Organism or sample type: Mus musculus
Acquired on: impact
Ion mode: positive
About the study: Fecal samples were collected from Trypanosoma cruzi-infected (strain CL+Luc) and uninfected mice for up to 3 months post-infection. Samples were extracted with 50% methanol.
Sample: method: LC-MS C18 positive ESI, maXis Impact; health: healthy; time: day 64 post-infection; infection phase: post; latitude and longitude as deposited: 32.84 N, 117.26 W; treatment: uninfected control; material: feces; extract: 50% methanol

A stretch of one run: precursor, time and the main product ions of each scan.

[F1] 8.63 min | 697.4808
87.0495 22; 99.0871 14; 115.0801 45; 117.0592 37; 117.0954 100; 133.0898 31; 144.0835 14; 157.1082 14; 157.1258 34; 175.1376 66; 177.1156 16; 186.1255 13; 233.1446 14; 233.1771 37; 313.1993 17; 331.2121 18; 389.2220 27; 389.2528 33; 447.2559 30; 447.2961 37; 469.2935 13; 503.3191 14; 505.3043 22; 505.3381 17; 563.3416 20; 621.3914 26; 622.3862 14; 639.4276 21; 639.7647 20; 670.4640 26; 670.9552 23; 679.4357 28; 680.4323 12; 693.4445 15; 695.4369 12

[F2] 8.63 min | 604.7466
89.0637 48; 99.0864 30; 115.0812 32; 117.0959 77; 133.0914 85; 157.1255 24; 166.0953 25; 175.1372 93; 177.1166 37; 233.1779 21; 313.2002 54; 331.2122 63; 369.3488 29; 371.2459 39; 389.2534 58; 393.2145 24; 415.2566 20; 433.2707 31; 437.2361 44; 447.2950 100; 448.2995 22; 462.2845 34; 491.3114 41; 495.2749 23; 505.3401 68; 506.3399 22; 549.3530 31; 553.3209 45; 563.3757 40; 567.3406 22

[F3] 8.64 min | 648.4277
99.0862 7; 117.0962 8; 131.0763 5; 133.0899 3; 157.1267 5; 175.1356 10; 177.1217 4; 233.1780 3; 313.2026 4; 331.2171 3; 389.2550 7; 390.2687 3; 403.2351 3; 447.2913 5; 505.3411 6; 519.3159 4; 563.3839 4; 564.3812 3; 577.3652 4; 590.7300 3; 612.4207 30; 612.9178 25; 613.4175 10; 613.9217 4; 621.4225 3; 644.7559 9; 645.0805 18; 645.4172 21; 645.6786 3; 645.7430 9; 646.0790 5; 646.4410 5; 648.4283 100

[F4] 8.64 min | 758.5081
89.0679 2; 99.0861 2; 108.0902 3; 115.0806 2; 117.0955 9; 133.0893 2; 157.1069 3; 157.1264 4; 175.1380 8; 177.1175 2; 186.1275 3; 233.1810 2; 291.2166 2; 313.2024 3; 331.2093 2; 333.1886 4; 371.2441 2; 389.2522 3; 390.2600 2; 391.2319 3; 447.2915 5; 449.2755 2; 505.3311 2; 507.3145 2; 563.3772 2; 565.3570 4; 621.4196 2; 622.4074 2; 623.4050 4; 681.4425 4; 698.1230 2; 739.4783 5; 740.4749 3; 755.4609 2; 756.8181 3; 758.5090 100

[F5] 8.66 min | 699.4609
87.0488 1; 99.0859 2; 115.0792 1; 117.0593 2; 117.0963 6; 133.0917 2; 157.1081 2; 157.1286 1; 166.0970 1; 175.1022 1; 175.1373 5; 186.1278 4; 233.1789 2; 313.2022 1; 331.1748 2; 331.2089 1; 371.2469 1; 389.2152 2; 389.2542 3; 390.2242 1; 447.2552 4; 447.2926 3; 505.3301 2; 506.3033 1; 563.3424 3; 564.3378 1; 621.3873 2; 622.3931 1; 670.4564 2; 670.9598 1; 671.4629 1; 679.4255 3; 680.4210 1; 696.4603 1; 697.4234 1; 699.4602 100

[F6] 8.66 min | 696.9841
99.0864 37; 108.0909 14; 115.0795 21; 117.0588 22; 117.0965 100; 133.0901 20; 157.1073 31; 157.1271 31; 166.0934 18; 175.1014 15; 175.1381 49; 177.1179 25; 186.1283 14; 233.1774 19; 313.2003 12; 331.2073 18; 389.2138 27; 389.2529 39; 445.2860 11; 447.2640 34; 447.2964 42; 505.3112 26; 505.3309 32; 506.3035 12; 561.3518 12; 563.3415 37; 621.3896 21; 622.3892 15; 639.7512 15; 670.4665 32; 670.9588 22; 671.4608 14; 679.4234 31; 693.4746 22; 693.9833 20

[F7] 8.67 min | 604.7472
89.0662 38; 115.0805 42; 117.0955 79; 133.0916 55; 157.1069 25; 175.1356 72; 177.1195 28; 233.1767 24; 313.2021 47; 331.2118 48; 371.2403 53; 375.2184 31; 389.2543 94; 437.2390 62; 447.2922 100; 448.3000 39; 462.2798 38; 487.3184 31; 491.3099 39; 495.2793 26; 505.3344 58; 549.3506 34; 553.3248 41; 563.3730 61; 578.3656 47

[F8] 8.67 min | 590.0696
87.0488 45; 115.0806 22; 117.0952 53; 133.0895 58; 166.0942 24; 175.1364 53; 177.1156 35; 233.1799 43; 313.2029 54; 331.2076 24; 353.2033 21; 371.2372 26; 389.2567 72; 393.2086 56; 440.2671 51; 447.2952 100; 451.2498 29; 487.3284 20; 498.3125 25; 505.3347 59; 506.3445 20; 509.2934 49; 527.3358 39; 556.3516 20; 563.3748 47; 567.3339 49; 568.3453 23; 587.5458 25

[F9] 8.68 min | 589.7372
99.0861 22; 115.0788 17; 117.0962 82; 133.0904 17; 166.0954 20; 175.1361 40; 177.1158 18; 188.1085 16; 313.2042 35; 324.1861 20; 331.2083 59; 371.2379 43; 382.2310 24; 389.2521 100; 393.2094 45; 440.2695 19; 445.2803 20; 447.2937 94; 469.2911 29; 505.3364 48; 509.2917 29; 527.3297 21; 556.3552 21; 563.3754 60; 567.3415 42; 568.3400 16; 585.8727 17; 586.3804 19; 587.5500 28

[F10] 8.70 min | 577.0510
87.0515 4; 117.0958 12; 133.0919 5; 144.0795 4; 157.1272 5; 175.1373 9; 186.1275 4; 233.1781 5; 313.1992 5; 331.2071 4; 349.1862 5; 360.2117 3; 371.2401 5; 389.2506 23; 407.2272 6; 418.2529 6; 429.2828 4; 447.2917 16; 447.7684 3; 448.2906 6; 465.2650 4; 476.2993 5; 487.3215 4; 505.3341 11; 506.3411 4; 523.3142 5; 563.3762 6; 575.3754 4; 575.4183 3; 577.0460 100

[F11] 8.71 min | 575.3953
87.0497 23; 89.0642 30; 99.0882 28; 115.0825 21; 117.0959 91; 133.0918 24; 175.1358 36; 233.1783 24; 313.2008 47; 331.2118 39; 349.1898 40; 350.1857 17; 371.2490 18; 389.2498 92; 390.2553 18; 407.2243 28; 418.2565 22; 445.2790 16; 447.2937 100; 448.3002 24; 465.2654 28; 476.3040 26; 505.3253 74; 506.3428 15; 523.3145 34; 534.8388 19; 563.3641 20; 563.3921 21; 573.3594 16; 573.4299 37

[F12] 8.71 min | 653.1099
87.0496 49; 89.0646 37; 115.0793 30; 117.0959 100; 133.0907 97; 144.0821 45; 157.1267 54; 166.0944 23; 175.1371 64; 177.1160 45; 233.1797 26; 255.1591 25; 389.2353 32; 393.2120 26; 435.2607 34; 437.2351 25; 447.3003 30; 505.3319 24; 563.3879 30; 579.3724 29; 593.3931 24; 595.4007 41; 595.7380 42; 621.4153 29; 623.3969 27; 639.3969 27; 649.7509 27; 650.0807 61; 650.4269 59; 651.4255 31

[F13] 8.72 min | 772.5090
87.0483 2; 99.0860 3; 103.0435 2; 108.0907 1; 115.0790 2; 117.0962 5; 147.0706 1; 157.1078 3; 157.1262 3; 172.0944 2; 175.1364 7; 186.1277 3; 215.1492 2; 233.1788 4; 313.2022 2; 331.2122 2; 361.1854 2; 371.2413 2; 389.2537 5; 419.2304 2; 447.2935 3; 477.2689 3; 505.3349 4; 535.3112 3; 545.3741 1; 563.3740 2; 593.3510 4; 594.3541 1; 621.4160 2; 651.3919 4; 652.3939 2; 709.4380 3; 710.4354 1; 767.4737 4; 768.4843 1; 772.5080 100

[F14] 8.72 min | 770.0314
99.0867 27; 103.0458 20; 115.0801 32; 117.0967 100; 137.1115 15; 147.0682 15; 157.1085 19; 157.1270 35; 172.0937 18; 175.1369 73; 177.1188 18; 186.1283 27; 205.1118 27; 215.1515 14; 233.1780 44; 244.1669 16; 291.2211 21; 313.1978 14; 361.1863 14; 389.2533 41; 419.2243 23; 429.2847 17; 447.2959 36; 477.2639 26; 505.3336 29; 535.3065 21; 563.3782 26; 593.3502 28; 621.4213 20; 651.3975 28; 652.4012 16; 709.4363 36; 710.4393 13; 766.5175 16; 767.4859 31; 768.4775 19

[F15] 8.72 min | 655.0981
89.0653 6; 99.0863 5; 115.0811 8; 117.0963 10; 133.0908 11; 157.1278 3; 175.1364 8; 177.1149 4; 186.1296 4; 233.1801 6; 389.2541 8; 391.2329 6; 421.2482 4; 433.2810 3; 447.2928 8; 462.2787 4; 463.2911 5; 477.3019 6; 505.3403 8; 521.3303 3; 535.3447 4; 537.3295 4; 563.3831 4; 593.3902 4; 595.3965 5; 595.7342 5; 609.3870 3; 621.4196 4; 625.3787 3; 639.3897 3; 651.4242 4; 652.0651 3; 652.4073 3; 653.0591 6; 653.3942 7; 655.0949 100

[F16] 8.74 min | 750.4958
87.0500 2; 99.0857 2; 103.0450 2; 115.0795 1; 117.0970 8; 157.1093 3; 161.0870 1; 175.1373 5; 179.1034 2; 186.1297 2; 215.1513 1; 233.1773 3; 313.2035 3; 331.2095 2; 371.2469 1; 375.2050 3; 389.2535 4; 433.2451 3; 447.2935 4; 448.3019 1; 487.3294 1; 491.2848 3; 505.3403 2; 549.3245 3; 550.3304 1; 563.3729 2; 607.3672 4; 621.4188 1; 665.4103 4; 723.4524 3; 747.4884 7; 747.8209 9; 748.1525 6; 748.4923 5; 748.8220 2; 750.4954 100

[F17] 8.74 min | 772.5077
87.0498 2; 99.0858 2; 103.0432 2; 115.0805 2; 117.0961 6; 147.0717 1; 157.1107 2; 157.1272 2; 172.0948 2; 175.1378 4; 186.1278 3; 215.1497 2; 233.1773 3; 244.1701 1; 263.1527 1; 313.1997 2; 331.2109 2; 361.1857 2; 371.2432 1; 389.2539 4; 419.2272 2; 429.2842 1; 447.2969 5; 477.2722 2; 505.3354 3; 535.3082 3; 536.3052 1; 563.3786 2; 593.3552 4; 621.4216 2; 651.3956 4; 679.4619 1; 709.4357 3; 767.4811 4; 768.4733 1; 772.5088 100

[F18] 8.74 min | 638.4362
81.0370 32; 87.0516 35; 89.0663 31; 99.0862 52; 115.0806 39; 117.0962 100; 133.0916 82; 175.1362 72; 177.1161 50; 233.1780 49; 319.1747 27; 349.1880 40; 389.2500 34; 391.2286 29; 403.2516 25; 405.2481 34; 419.2641 33; 447.2938 50; 449.2702 31; 463.2946 30; 477.3053 32; 505.3396 34; 506.3468 29; 563.3834 32; 580.7196 35; 635.4111 45; 635.7614 38; 636.0762 34; 636.4050 35

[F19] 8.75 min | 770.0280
87.0504 23; 99.0859 25; 103.0463 14; 108.0922 11; 115.0814 32; 117.0592 12; 117.0963 100; 131.0737 11; 157.1094 38; 157.1261 46; 172.0956 10; 175.1373 63; 186.1301 26; 205.1122 10; 233.1791 33; 244.1713 12; 255.1624 13; 313.2028 21; 361.1883 18; 371.2472 18; 389.2592 23; 419.2277 13; 447.2937 31; 477.2718 20; 505.3361 23; 535.3094 22; 563.3824 24; 593.3550 24; 651.3911 21; 652.3946 10; 709.4354 29; 766.0246 16; 766.5215 64; 767.0206 26; 767.4764 35; 768.4751 25

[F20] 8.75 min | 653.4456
87.0488 17; 99.0849 25; 108.0917 20; 115.0800 17; 117.0964 100; 133.0909 35; 144.0822 37; 175.1387 33; 177.1166 26; 233.1797 18; 283.1811 17; 313.2031 23; 331.2144 17; 371.2474 16; 389.2513 50; 419.2569 21; 432.2747 16; 447.2907 30; 477.2818 17; 505.3374 20; 506.3150 17; 535.3433 19; 539.2983 14; 563.3792 21; 583.3344 15; 593.3780 21; 595.3912 25; 595.7397 20; 596.0714 19; 621.4286 20; 641.3746 22; 650.4191 21; 651.4285 18

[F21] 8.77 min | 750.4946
81.0367 2; 99.0847 2; 103.0446 2; 117.0963 6; 157.1107 1; 157.1247 2; 175.1377 5; 179.1026 2; 186.1270 2; 215.1483 1; 233.1774 2; 313.2027 2; 317.1576 1; 331.2118 2; 375.2044 3; 389.2530 4; 433.2445 3; 447.2962 5; 448.2994 2; 491.2859 4; 505.3376 3; 549.3250 2; 563.3769 2; 607.3673 3; 608.3778 1; 665.4102 3; 666.4128 1; 688.4584 1; 723.4488 2; 724.4562 1; 747.4837 12; 747.8207 8; 748.1540 8; 748.4884 4; 748.8215 2; 750.4946 100

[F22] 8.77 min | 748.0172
81.0393 11; 87.0497 18; 99.0850 20; 103.0436 23; 115.0798 17; 117.0963 45; 157.1067 20; 157.1276 27; 161.0864 17; 175.1367 47; 177.1203 10; 186.1272 17; 233.1777 33; 313.2032 10; 331.2123 21; 375.2082 18; 389.2521 36; 433.2446 15; 447.2968 28; 491.2833 27; 492.2866 10; 505.3395 26; 549.3306 16; 563.3776 20; 607.3605 18; 621.4199 11; 665.4094 24; 688.4651 11; 723.4490 13; 744.5155 13; 744.8478 87; 745.0000 11; 745.1818 100; 745.5140 71; 745.8540 49; 746.1846 23

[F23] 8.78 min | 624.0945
87.0509 12; 89.0664 12; 99.0863 10; 115.0804 13; 117.0946 33; 133.0896 28; 144.0810 10; 157.1267 16; 175.1366 21; 177.1155 19; 233.1806 17; 331.2102 11; 389.2539 22; 391.2313 13; 421.2431 14; 433.2718 19; 447.2909 23; 462.2804 10; 463.2987 10; 469.2892 11; 505.3354 20; 521.3303 11; 563.3774 15; 579.3732 11; 607.4050 10; 614.3867 10; 620.7353 17; 621.0784 10; 621.4171 15; 621.7474 10; 622.0292 100

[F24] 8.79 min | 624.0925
87.0508 14; 89.0660 14; 99.0862 13; 115.0809 26; 117.0962 50; 133.0892 24; 157.1253 14; 175.1385 23; 177.1159 13; 233.1811 12; 331.2060 12; 375.2330 11; 389.2539 23; 393.2086 10; 429.2845 9; 433.2645 9; 440.2644 10; 447.2916 32; 505.3405 29; 507.3145 9; 521.3287 9; 540.0023 14; 563.3779 19; 595.3686 13; 607.3954 10; 611.3665 14; 621.0847 9; 621.4091 26; 622.0314 100

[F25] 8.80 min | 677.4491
87.0506 3; 89.0662 3; 99.0854 4; 115.0805 3; 117.0976 8; 131.0749 4; 132.1052 2; 133.0921 5; 157.1084 3; 157.1289 5; 175.1366 11; 177.1189 3; 233.1803 3; 389.2547 3; 391.2405 4; 403.2378 3; 447.2986 3; 461.2688 4; 463.2828 3; 505.3340 4; 519.3126 4; 561.3653 3; 563.3823 5; 577.3538 3; 621.4105 3; 637.4051 3; 641.4349 20; 641.9401 19; 642.4375 9; 654.7654 3; 655.0996 5; 655.4251 3; 674.4426 3; 674.7762 4; 675.4346 3; 677.4480 100

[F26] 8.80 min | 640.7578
115.0797 6; 117.0964 18; 133.0912 11; 157.1275 7; 175.1368 9; 233.1753 5; 313.2013 8; 331.2134 6; 371.2444 5; 389.2529 18; 390.2583 5; 426.2483 6; 445.2771 5; 447.2954 20; 455.2738 8; 481.2708 5; 484.2946 5; 484.8015 5; 505.3350 15; 506.3403 6; 513.3124 7; 563.3785 14; 571.3619 8; 597.3446 10; 600.3779 6; 621.4139 9; 637.4015 6; 637.7373 5; 637.9396 6; 638.0797 6; 640.7555 100

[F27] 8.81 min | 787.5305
87.0505 2; 89.0657 2; 99.0855 4; 108.0894 2; 115.0784 3; 117.0960 10; 133.0914 2; 157.1079 4; 157.1266 6; 175.1366 6; 177.1167 4; 186.1280 4; 215.1573 2; 233.1784 5; 313.2036 2; 333.1896 2; 389.2518 6; 391.2263 3; 429.2800 2; 447.2968 6; 449.2727 2; 505.2960 2; 505.3345 3; 506.3393 2; 507.3196 3; 508.3190 2; 563.3729 3; 565.3588 4; 621.4260 2; 623.3993 3; 681.4401 4; 739.4802 6; 740.4872 2; 767.5071 2; 783.9980 2; 787.5316 100

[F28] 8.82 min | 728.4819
81.0382 1; 99.0849 3; 108.0908 2; 115.0806 2; 117.0599 2; 117.0964 7; 118.1002 1; 133.0909 1; 157.1083 2; 157.1251 2; 175.1379 5; 186.1286 1; 215.1461 1; 233.1800 1; 313.2010 2; 331.2096 2; 371.2423 1; 389.2155 3; 389.2514 4; 419.2589 1; 447.2607 5; 505.2993 4; 505.3330 2; 506.3345 1; 563.3440 4; 564.3390 1; 621.3862 3; 622.3936 1; 679.4265 3; 680.4370 1; 699.4814 2; 699.9842 2; 703.4637 2; 703.7919 2; 704.1325 2; 728.4814 100

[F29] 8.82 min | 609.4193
87.0496 25; 89.0640 22; 99.0856 33; 115.0799 36; 117.0967 100; 133.0889 47; 157.1258 25; 166.0943 21; 175.1374 54; 177.1177 27; 233.1798 22; 313.2033 37; 331.2116 33; 389.2580 76; 411.2447 23; 447.2927 65; 477.2977 26; 487.3263 22; 505.3395 71; 537.3196 20; 563.3759 39; 567.3400 33; 606.0571 20; 606.3969 47; 607.4050 20

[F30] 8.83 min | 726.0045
87.0515 18; 99.0858 21; 108.0919 21; 115.0799 34; 117.0602 39; 117.0962 100; 133.0907 17; 157.1085 21; 157.1260 33; 175.1031 24; 175.1369 83; 215.1475 24; 233.1780 46; 291.2244 21; 313.2029 20; 331.1796 21; 331.2083 23; 371.2484 15; 389.2159 31; 389.2545 51; 447.2574 40; 447.2929 51; 505.2980 43; 505.3326 41; 563.3453 49; 564.3447 18; 621.3953 39; 679.4246 35; 699.4843 26; 699.9727 19; 703.4598 21; 703.7904 31; 704.1281 23; 722.4814 20; 723.1304 16; 723.4637 28
